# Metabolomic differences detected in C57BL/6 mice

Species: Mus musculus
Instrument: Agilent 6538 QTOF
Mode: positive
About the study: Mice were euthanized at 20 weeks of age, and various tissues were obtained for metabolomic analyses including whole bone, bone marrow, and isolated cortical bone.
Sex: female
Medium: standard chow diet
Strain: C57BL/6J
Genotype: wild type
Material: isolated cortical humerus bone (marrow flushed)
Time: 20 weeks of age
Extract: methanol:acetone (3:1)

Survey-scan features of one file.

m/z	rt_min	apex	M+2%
100.109	0.21	2.9e4	-
150.123	0.34	1.9e4	-
294.932	0.41	1.6e4	-
343.216	0.89	1.9e4	-
609.355	0.91	3.2e4	-
565.324	0.91	2.9e4	-
521.299	0.91	2.2e4	-
375.210	0.91	1.3e4	-
581.363	1.00	3.1e6	6
604.438	1.00	2.9e6	7
560.407	1.00	2.2e6	6
537.333	1.00	2.2e6	5
576.401	1.00	1.3e6	8
493.306	1.00	1.3e6	5
516.380	1.00	1.1e6	6
460.262	1.00	1.0e6	5
415.208	1.00	7.8e5	-
532.379	1.00	6.7e5	8
472.361	1.00	5.0e5	6
449.279	1.00	4.1e5	4
119.082	1.00	1.9e5	-
405.255	1.00	1.3e5	-
597.336	1.00	1.2e5	14
428.328	1.00	1.0e5	-
400.334	1.00	9.6e4	-
556.437	1.00	9.3e4	9
512.412	1.00	8.2e4	-
138.101	1.00	6.6e4	-
445.307	1.00	5.9e4	-
444.324	1.00	5.5e4	-
559.378	1.00	5.4e4	-
553.308	1.00	5.4e4	-
105.951	1.00	5.3e4	-
791.427	1.00	5.3e4	17
515.353	1.00	5.3e4	-
135.077	1.00	5.0e4	-
281.133	1.00	4.9e4	-
531.264	1.00	4.5e4	-
424.357	1.00	4.3e4	97
575.408	1.00	4.2e4	-
528.406	1.00	4.1e4	-
554.454	1.00	4.1e4	-
130.155	1.00	3.8e4	-
401.281	1.00	3.7e4	-
598.484	1.00	3.5e4	-
540.442	1.00	3.4e4	-
531.384	1.00	3.4e4	-
471.326	1.00	3.4e4	-
619.433	1.00	3.4e4	-
595.340	1.00	3.2e4	-
584.469	1.00	2.9e4	-
496.416	1.00	2.9e4	-
551.314	1.00	2.6e4	-
484.379	1.00	2.4e4	-
538.511	1.00	2.3e4	-
300.283	1.00	2.2e4	-
427.299	1.00	2.1e4	-
642.503	1.00	2.1e4	-
469.387	1.00	2.1e4	-
443.327	1.00	2.0e4	-
570.454	1.00	1.9e4	-
590.420	1.00	1.8e4	-
357.255	1.00	1.8e4	-
728.415	1.00	1.8e4	-
526.426	1.00	1.8e4	-
684.394	1.00	1.8e4	-
509.284	1.00	1.7e4	-
282.277	1.00	1.7e4	-
568.471	1.00	1.6e4	-
452.387	1.00	1.6e4	-
107.081	1.00	1.5e4	-
274.271	1.00	1.4e4	-
507.284	1.00	1.4e4	-
628.598	1.00	1.3e4	-
552.310	1.00	1.3e4	-
448.335	1.00	1.2e4	-
389.243	1.00	1.2e4	-
372.238	1.00	1.1e4	-
447.283	1.00	1.1e4	-
482.398	1.00	1.1e4	-
625.385	1.02	3.4e6	-
648.459	1.02	2.2e6	8
620.428	1.02	2.1e6	8
437.190	1.02	1.3e6	5
851.391	1.02	6.0e5	15
124.086	1.02	5.3e5	-
245.133	1.02	2.8e5	-
641.358	1.02	1.6e5	16
676.493	1.02	1.4e5	-
103.952	1.02	1.1e5	-
632.467	1.02	9.5e4	-
600.460	1.02	6.2e4	-
572.433	1.02	5.9e4	-
588.436	1.02	5.5e4	-
544.411	1.02	4.7e4	-
603.404	1.02	4.4e4	-
100.109	1.02	4.3e4	-
621.538	1.02	4.2e4	-
150.123	1.02	4.1e4	-
807.416	1.02	3.9e4	-
